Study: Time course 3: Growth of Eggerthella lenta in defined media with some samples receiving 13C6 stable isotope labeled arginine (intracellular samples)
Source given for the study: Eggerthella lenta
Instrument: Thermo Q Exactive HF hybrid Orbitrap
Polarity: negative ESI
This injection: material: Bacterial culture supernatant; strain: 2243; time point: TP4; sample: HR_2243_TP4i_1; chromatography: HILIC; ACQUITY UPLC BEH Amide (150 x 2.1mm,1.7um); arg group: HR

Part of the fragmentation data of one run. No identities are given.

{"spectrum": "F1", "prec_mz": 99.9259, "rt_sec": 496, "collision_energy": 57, "mz": [84.959, 99.926], "relInt": [1, 100]}

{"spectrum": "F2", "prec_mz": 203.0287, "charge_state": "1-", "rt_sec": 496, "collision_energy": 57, "mz": [61.988, 72.009, 74.025, 99.926, 100.926, 115.921, 117.929, 118.051, 159.002, 203.029], "relInt": [100, 4, 4, 12, 3, 5, 4, 14, 3, 6]}

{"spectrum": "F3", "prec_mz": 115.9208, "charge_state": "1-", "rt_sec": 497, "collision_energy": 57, "mz": [72.046, 73.029, 98.025, 99.926, 115.921], "relInt": [15, 14, 23, 100, 29]}

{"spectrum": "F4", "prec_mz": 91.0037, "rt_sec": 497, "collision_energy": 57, "mz": [52.046, 52.957, 58.055, 71.060, 77.099, 85.942], "relInt": [88, 98, 93, 100, 81, 91]}

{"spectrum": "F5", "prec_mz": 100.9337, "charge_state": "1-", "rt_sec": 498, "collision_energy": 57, "mz": [99.905, 99.926, 100.926, 100.934, 100.946], "relInt": [2, 100, 5, 1, 1]}

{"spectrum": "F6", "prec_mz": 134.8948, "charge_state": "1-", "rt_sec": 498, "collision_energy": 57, "mz": [53.948, 99.926, 134.895], "relInt": [2, 26, 100]}

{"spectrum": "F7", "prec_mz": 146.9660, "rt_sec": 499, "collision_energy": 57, "mz": [61.988, 102.949], "relInt": [100, 3]}

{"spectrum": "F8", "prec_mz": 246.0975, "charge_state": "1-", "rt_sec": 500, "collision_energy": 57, "mz": [58.030, 133.117, 136.099, 178.110, 246.097], "relInt": [3, 7, 56, 100, 3]}

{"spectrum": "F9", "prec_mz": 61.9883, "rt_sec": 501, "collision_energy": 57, "mz": [61.988], "relInt": [100]}

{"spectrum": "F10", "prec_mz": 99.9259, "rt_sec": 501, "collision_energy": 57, "mz": [99.906, 99.926], "relInt": [2, 100]}

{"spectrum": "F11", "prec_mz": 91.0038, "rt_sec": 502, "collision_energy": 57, "mz": [52.557, 60.350, 75.954], "relInt": [100, 70, 76]}

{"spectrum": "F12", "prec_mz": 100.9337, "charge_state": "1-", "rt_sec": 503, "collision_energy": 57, "mz": [99.926, 99.949, 100.926, 100.934], "relInt": [100, 1, 5, 1]}
